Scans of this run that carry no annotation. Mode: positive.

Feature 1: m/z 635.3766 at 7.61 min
x=635.3766 y=100
x=233.0843 y=83
x=205.0821 y=77
x=269.1010 y=60
x=251.0907 y=50
x=211.0919 y=41
x=575.3474 y=37
x=187.0710 y=36
x=195.1030 y=32
x=577.3799 y=32

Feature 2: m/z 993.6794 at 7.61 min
x=363.1685 y=100
x=143.0172 y=85
x=537.3954 y=80
x=419.2303 y=46
x=479.2639 y=44
x=307.1079 y=38
x=251.0467 y=37
x=538.3913 y=36
x=364.1757 y=28
x=329.2114 y=27

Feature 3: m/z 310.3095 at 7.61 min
x=107.0813 y=100
x=168.0776 y=62
x=111.0745 y=60
x=198.1227 y=59
x=125.0635 y=58
x=153.1239 y=58
x=140.9267 y=54
x=171.0191 y=54
x=198.2236 y=53
x=97.0954 y=51

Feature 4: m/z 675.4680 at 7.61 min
x=675.4598 y=100
x=537.3887 y=33
x=672.9404 y=18
x=168.0182 y=16
x=305.1386 y=16
x=236.9396 y=15
x=165.1155 y=14
x=263.1287 y=14
x=544.3262 y=14
x=158.9791 y=13

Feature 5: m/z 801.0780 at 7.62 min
x=749.3602 y=100
x=543.3649 y=79
x=544.3666 y=63
x=543.8707 y=62
x=545.3692 y=49
x=750.3686 y=48
x=143.0141 y=47
x=218.9754 y=41
x=677.3372 y=40
x=459.2762 y=35

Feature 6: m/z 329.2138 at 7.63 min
x=162.9342 y=100
x=116.9267 y=89
x=216.9794 y=76
x=172.9685 y=73
x=122.9202 y=72
x=102.9139 y=65
x=134.9389 y=63
x=220.9708 y=60
x=180.9408 y=58
x=120.9231 y=58

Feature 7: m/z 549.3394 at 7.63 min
x=549.3359 y=100
x=161.0587 y=53
x=225.0743 y=43
x=437.2182 y=36
x=163.0731 y=35
x=278.1566 y=26
x=377.1915 y=26
x=379.2027 y=26
x=72.0206 y=22
x=91.0574 y=22

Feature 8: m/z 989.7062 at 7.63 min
x=363.1696 y=100
x=419.2305 y=41
x=307.1072 y=41
x=364.1707 y=25
x=143.0158 y=23
x=475.2925 y=19
x=329.2120 y=15
x=420.2326 y=12
x=308.1092 y=10
x=251.0447 y=8

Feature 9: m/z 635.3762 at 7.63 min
x=251.0883 y=100
x=635.3736 y=67
x=575.3506 y=65
x=632.4382 y=61
x=205.0845 y=45
x=122.0975 y=44
x=233.0770 y=42
x=459.2712 y=40
x=161.0942 y=38
x=187.0779 y=37

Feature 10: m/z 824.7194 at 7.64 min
x=143.0158 y=100
x=385.3108 y=70
x=115.0168 y=63
x=329.2019 y=47
x=107.9718 y=33
x=310.3044 y=33
x=367.3130 y=32
x=477.3201 y=30
x=823.0334 y=30
x=143.1516 y=29

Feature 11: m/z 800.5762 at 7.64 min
x=749.3553 y=100
x=544.8699 y=96
x=543.8658 y=91
x=544.3785 y=85
x=459.2641 y=68
x=751.3550 y=65
x=162.9373 y=61
x=543.3700 y=59
x=403.1427 y=55
x=401.1474 y=53

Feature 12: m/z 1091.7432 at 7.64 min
x=577.3301 y=100
x=579.3320 y=56
x=578.3298 y=41
x=411.1477 y=33
x=409.1430 y=26
x=240.9579 y=24
x=242.9539 y=16
x=580.3313 y=14
x=329.2146 y=12
x=577.2320 y=8

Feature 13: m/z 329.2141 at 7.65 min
x=180.9450 y=100
x=134.9376 y=74
x=182.9446 y=58
x=162.9348 y=54
x=116.9345 y=44
x=138.9311 y=41
x=183.0459 y=38
x=164.9327 y=36
x=140.9905 y=28
x=236.9795 y=27

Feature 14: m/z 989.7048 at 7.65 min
x=363.1698 y=100
x=419.2336 y=60
x=307.1092 y=51
x=143.0164 y=47
x=364.1745 y=26
x=329.2117 y=22
x=475.2916 y=19
x=251.0430 y=16
x=420.2378 y=16
x=476.2959 y=10

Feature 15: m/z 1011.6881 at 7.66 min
x=537.3931 y=100
x=538.3955 y=29
x=539.3929 y=23
x=497.2747 y=14
x=540.3810 y=7
x=537.4595 y=5
x=441.2092 y=4
x=363.1596 y=4
x=365.0890 y=4
x=538.8453 y=4

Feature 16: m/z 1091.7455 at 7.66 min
x=577.3309 y=100
x=579.3250 y=68
x=409.1440 y=56
x=578.3309 y=28
x=240.9567 y=21
x=580.3298 y=16
x=411.1441 y=12
x=242.9505 y=9
x=410.1483 y=9
x=537.3901 y=9

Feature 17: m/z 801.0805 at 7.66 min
x=543.3672 y=100
x=329.1088 y=74
x=544.3760 y=64
x=180.9475 y=52
x=459.2734 y=38
x=162.9352 y=32
x=208.9802 y=25
x=218.9987 y=25
x=236.9546 y=25
x=543.8717 y=25

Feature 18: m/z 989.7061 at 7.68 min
x=363.1705 y=100
x=307.1075 y=45
x=419.2311 y=43
x=143.0147 y=37
x=475.2936 y=20
x=364.1755 y=17
x=251.0458 y=16
x=420.2352 y=15
x=329.2137 y=12
x=473.0966 y=10

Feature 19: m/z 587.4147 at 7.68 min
x=587.4130 y=100
x=122.8475 y=19
x=584.8938 y=18
x=420.2571 y=14
x=164.0992 y=14
x=325.1672 y=13
x=275.2202 y=13
x=585.5920 y=13
x=278.2697 y=12
x=323.2355 y=12

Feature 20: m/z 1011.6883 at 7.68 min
x=537.3934 y=100
x=538.3986 y=39
x=497.2885 y=15
x=539.3876 y=12
x=143.0192 y=10
x=503.3379 y=8
x=540.3780 y=8
x=200.0436 y=8
x=498.2831 y=7
x=179.0475 y=7

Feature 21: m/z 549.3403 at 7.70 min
x=185.0797 y=100
x=225.0746 y=90
x=207.0620 y=87
x=491.3333 y=78
x=139.0740 y=64
x=167.0680 y=59
x=161.0587 y=51
x=489.3167 y=47
x=549.3323 y=39
x=165.0517 y=36

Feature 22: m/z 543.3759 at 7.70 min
x=329.1021 y=100
x=162.9364 y=98
x=156.0672 y=58
x=164.9320 y=53
x=330.1141 y=46
x=234.9492 y=45
x=541.3961 y=43
x=431.2391 y=40
x=218.9746 y=39
x=347.1378 y=38

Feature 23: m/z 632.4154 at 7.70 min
x=632.4156 y=100
x=293.1715 y=52
x=460.2571 y=40
x=251.0890 y=36
x=572.3953 y=33
x=233.0766 y=32
x=272.1295 y=28
x=516.3143 y=28
x=630.4055 y=26
x=575.3469 y=25

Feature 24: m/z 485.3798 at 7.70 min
x=485.3759 y=100
x=171.1104 y=23
x=163.1497 y=20
x=213.1885 y=19
x=203.1698 y=19
x=121.0978 y=18
x=179.0636 y=17
x=455.2906 y=16
x=441.3582 y=15
x=410.2337 y=14

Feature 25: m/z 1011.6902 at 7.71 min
x=537.3923 y=100
x=538.3918 y=49
x=539.3985 y=42
x=226.9463 y=18
x=364.1695 y=15
x=501.3770 y=14
x=536.7101 y=13
x=675.3545 y=13
x=151.0768 y=12
x=137.1180 y=12

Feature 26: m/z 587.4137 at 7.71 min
x=587.4159 y=100
x=585.3837 y=59
x=209.9489 y=57
x=585.4899 y=56
x=386.6815 y=54
x=238.0410 y=53
x=220.1790 y=52
x=283.2459 y=50
x=110.9467 y=47
x=571.4557 y=44

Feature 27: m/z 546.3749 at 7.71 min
x=546.3765 y=100
x=544.3830 y=97
x=543.3867 y=81
x=182.9429 y=50
x=331.1036 y=35
x=109.0658 y=33
x=180.9462 y=33
x=164.9294 y=32
x=329.1049 y=31
x=437.2137 y=30

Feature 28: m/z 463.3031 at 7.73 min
x=463.3020 y=100
x=294.9582 y=24
x=223.1483 y=20
x=134.9359 y=20
x=159.0847 y=20
x=351.1738 y=19
x=461.2686 y=19
x=241.7806 y=19
x=428.2271 y=19
x=298.1768 y=18

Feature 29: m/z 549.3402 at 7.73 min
x=546.3702 y=100
x=489.3206 y=52
x=137.0551 y=48
x=185.0813 y=45
x=377.1890 y=45
x=549.3422 y=41
x=151.0793 y=39
x=183.0653 y=33
x=434.2475 y=32
x=547.3698 y=28

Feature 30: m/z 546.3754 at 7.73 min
x=546.3759 y=100
x=544.3885 y=72
x=543.3813 y=65
x=434.2534 y=56
x=232.9904 y=54
x=165.0542 y=52
x=234.9507 y=51
x=509.1472 y=49
x=180.9454 y=44
x=140.8725 y=40

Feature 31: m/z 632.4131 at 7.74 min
x=632.4146 y=100
x=630.4017 y=83
x=575.3472 y=77
x=595.7219 y=77
x=503.3265 y=73
x=610.0605 y=73
x=159.0722 y=68
x=266.1369 y=68
x=427.1569 y=68
x=268.0007 y=65

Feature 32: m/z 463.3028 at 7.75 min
x=463.2989 y=100
x=351.1748 y=36
x=306.2004 y=19
x=91.0651 y=18
x=294.1248 y=18
x=352.1782 y=18
x=210.1278 y=17
x=312.3117 y=17
x=299.1537 y=15
x=182.0484 y=15

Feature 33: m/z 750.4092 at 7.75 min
x=709.3767 y=100
x=711.3790 y=85
x=710.3754 y=72
x=712.3789 y=31
x=693.3443 y=25
x=695.3560 y=13
x=447.1544 y=10
x=694.3535 y=10
x=696.3453 y=10
x=713.3997 y=8

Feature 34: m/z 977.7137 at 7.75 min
x=463.3012 y=100
x=464.3020 y=29
x=537.3899 y=21
x=465.3153 y=20
x=975.7487 y=15
x=538.3983 y=7
x=536.5304 y=5
x=977.7177 y=5
x=352.1813 y=5
x=539.3959 y=5

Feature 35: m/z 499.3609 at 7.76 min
x=499.3556 y=100
x=195.0865 y=24
x=237.2219 y=23
x=132.0888 y=21
x=241.1064 y=20
x=179.0694 y=18
x=459.3343 y=18
x=121.1001 y=17
x=110.1097 y=17
x=119.0868 y=17

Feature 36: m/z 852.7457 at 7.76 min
x=143.0157 y=100
x=144.0160 y=36
x=145.0126 y=25
x=162.0330 y=23
x=329.2148 y=20
x=161.0260 y=20
x=849.4626 y=19
x=330.2072 y=19
x=97.0661 y=15
x=323.3147 y=14

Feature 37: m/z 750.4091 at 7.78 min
x=709.3784 y=100
x=711.3785 y=61
x=710.3831 y=57
x=712.3869 y=27
x=693.3430 y=18
x=695.3472 y=15
x=694.3485 y=8
x=696.3495 y=7
x=487.1826 y=7
x=537.4124 y=7

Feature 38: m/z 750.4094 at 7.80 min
x=709.3752 y=100
x=711.3785 y=61
x=710.3831 y=60
x=712.3853 y=31
x=693.3469 y=27
x=695.3426 y=13
x=694.3530 y=8
x=713.3832 y=7
x=631.4269 y=6
x=653.3260 y=6

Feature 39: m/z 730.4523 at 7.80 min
x=730.4457 y=100
x=282.1486 y=42
x=328.1585 y=41
x=254.1517 y=40
x=498.2790 y=40
x=318.1691 y=34
x=670.4295 y=31
x=272.1604 y=30
x=727.9727 y=28
x=672.4407 y=27

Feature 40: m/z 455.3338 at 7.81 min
x=455.3321 y=100
x=453.4192 y=25
x=453.7922 y=25
x=152.0520 y=24
x=452.9446 y=23
x=180.9461 y=23
x=199.0933 y=23
x=226.0893 y=22
x=107.0855 y=22
x=261.1661 y=22

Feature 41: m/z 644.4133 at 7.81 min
x=291.1130 y=100
x=644.4088 y=84
x=441.2953 y=69
x=235.0491 y=67
x=147.1150 y=64
x=347.1737 y=50
x=586.4013 y=36
x=591.3806 y=29
x=584.3883 y=26
x=234.1448 y=25

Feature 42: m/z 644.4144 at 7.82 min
x=644.4108 y=100
x=347.1746 y=96
x=235.0511 y=76
x=147.1176 y=68
x=441.2868 y=55
x=291.1122 y=51
x=234.1492 y=40
x=256.1325 y=34
x=320.1483 y=30
x=591.3886 y=29

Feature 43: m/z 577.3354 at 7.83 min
x=240.9583 y=100
x=577.3279 y=62
x=242.9578 y=57
x=409.1447 y=51
x=537.2419 y=38
x=168.9350 y=35
x=411.1467 y=34
x=222.9414 y=30
x=410.1433 y=30
x=141.9187 y=27

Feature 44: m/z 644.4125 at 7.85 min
x=644.4154 y=100
x=291.1116 y=82
x=280.1524 y=61
x=584.3890 y=49
x=347.1757 y=40
x=441.2917 y=38
x=213.0727 y=35
x=147.1188 y=33
x=256.1311 y=32
x=320.1465 y=30

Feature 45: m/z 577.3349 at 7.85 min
x=240.9574 y=100
x=409.1432 y=43
x=222.9448 y=26
x=242.9565 y=25
x=168.9390 y=25
x=575.4270 y=23
x=411.1461 y=21
x=575.3740 y=18
x=243.1138 y=13
x=150.9500 y=12

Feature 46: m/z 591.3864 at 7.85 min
x=591.3823 y=100
x=479.2593 y=83
x=589.3951 y=21
x=461.2577 y=19
x=167.0347 y=18
x=240.7609 y=14
x=523.2765 y=14
x=583.6303 y=14
x=393.3371 y=13
x=298.1808 y=13

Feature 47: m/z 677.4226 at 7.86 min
x=677.4236 y=100
x=675.4691 y=74
x=505.2783 y=64
x=617.3942 y=64
x=537.3968 y=54
x=205.0866 y=46
x=538.3950 y=45
x=279.0777 y=44
x=166.0894 y=35
x=527.0258 y=32

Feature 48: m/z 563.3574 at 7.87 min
x=560.3903 y=100
x=563.3654 y=81
x=197.0787 y=81
x=179.0674 y=61
x=561.3890 y=58
x=503.3299 y=40
x=181.1208 y=35
x=239.0862 y=33
x=161.0559 y=31
x=448.2643 y=29

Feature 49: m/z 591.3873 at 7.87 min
x=591.3849 y=100
x=479.2567 y=33
x=588.4136 y=20
x=452.8052 y=19
x=589.4119 y=18
x=537.4111 y=17
x=139.0687 y=15
x=173.0818 y=15
x=177.1140 y=14
x=546.3998 y=14

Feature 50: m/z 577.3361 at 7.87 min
x=240.9557 y=100
x=168.9381 y=54
x=409.1505 y=36
x=577.3421 y=34
x=411.1506 y=25
x=242.9494 y=22
x=196.1499 y=21
x=425.3376 y=20
x=509.3279 y=20
x=157.9545 y=20

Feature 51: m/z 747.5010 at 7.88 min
x=709.3794 y=100
x=710.3819 y=24
x=711.3763 y=19
x=693.3491 y=13
x=251.0923 y=6
x=694.3566 y=5
x=695.3495 y=4
x=747.4944 y=4
x=685.4648 y=4
x=521.2212 y=3

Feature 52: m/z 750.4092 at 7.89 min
x=709.3776 y=100
x=711.3788 y=54
x=710.3819 y=41
x=712.3792 y=22
x=693.3473 y=18
x=695.3395 y=10
x=694.3505 y=4
x=696.3525 y=4
x=713.3737 y=3
x=748.5155 y=3

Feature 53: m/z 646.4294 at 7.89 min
x=646.4254 y=100
x=223.0948 y=58
x=586.4058 y=31
x=262.1440 y=26
x=587.4130 y=23
x=244.1274 y=23
x=205.0832 y=20
x=216.1370 y=18
x=414.2579 y=16
x=474.2820 y=16

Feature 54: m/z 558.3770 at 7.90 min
x=558.3729 y=100
x=500.3678 y=56
x=236.1263 y=52
x=446.2562 y=52
x=448.2636 y=34
x=276.1122 y=26
x=191.1199 y=25
x=388.2392 y=25
x=234.1062 y=24
x=255.1394 y=24

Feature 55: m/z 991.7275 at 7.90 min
x=477.3152 y=100
x=478.3196 y=25
x=537.3945 y=22
x=365.1914 y=9
x=538.3938 y=8
x=479.3205 y=6
x=153.0535 y=5
x=539.3932 y=4
x=366.1955 y=4
x=488.4380 y=2

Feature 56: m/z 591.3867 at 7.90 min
x=591.3795 y=100
x=479.2541 y=45
x=517.3129 y=34
x=461.2465 y=30
x=480.2600 y=30
x=589.3767 y=27
x=150.0971 y=25
x=588.4059 y=25
x=185.1874 y=20
x=137.1038 y=19

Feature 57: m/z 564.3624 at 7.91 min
x=197.0789 y=100
x=561.3939 y=68
x=501.3735 y=63
x=179.0738 y=58
x=564.3622 y=53
x=503.3288 y=39
x=562.3541 y=36
x=388.2485 y=25
x=370.2562 y=23
x=390.2508 y=22

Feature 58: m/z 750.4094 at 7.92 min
x=709.3783 y=100
x=711.3768 y=45
x=710.3821 y=45
x=693.3465 y=17
x=712.3816 y=17
x=695.3491 y=12
x=747.4920 y=9
x=694.3449 y=7
x=251.0871 y=7
x=748.5039 y=5

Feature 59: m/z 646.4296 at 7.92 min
x=646.4219 y=100
x=586.4020 y=49
x=474.2810 y=28
x=414.2617 y=27
x=587.4049 y=27
x=280.1473 y=24
x=235.0520 y=23
x=644.4075 y=21
x=584.3945 y=21
x=527.3733 y=20

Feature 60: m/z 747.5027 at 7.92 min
x=709.3779 y=100
x=710.3817 y=34
x=711.3771 y=18
x=693.3433 y=11
x=251.0904 y=10
x=747.4966 y=9
x=694.3472 y=6
x=205.0828 y=4
x=653.3119 y=3
x=687.4828 y=3

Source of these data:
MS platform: maXis
This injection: run type: standard; extract: methanol; dose: 10 µM
Data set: NIH Pharmacologically Active Library
MassIVE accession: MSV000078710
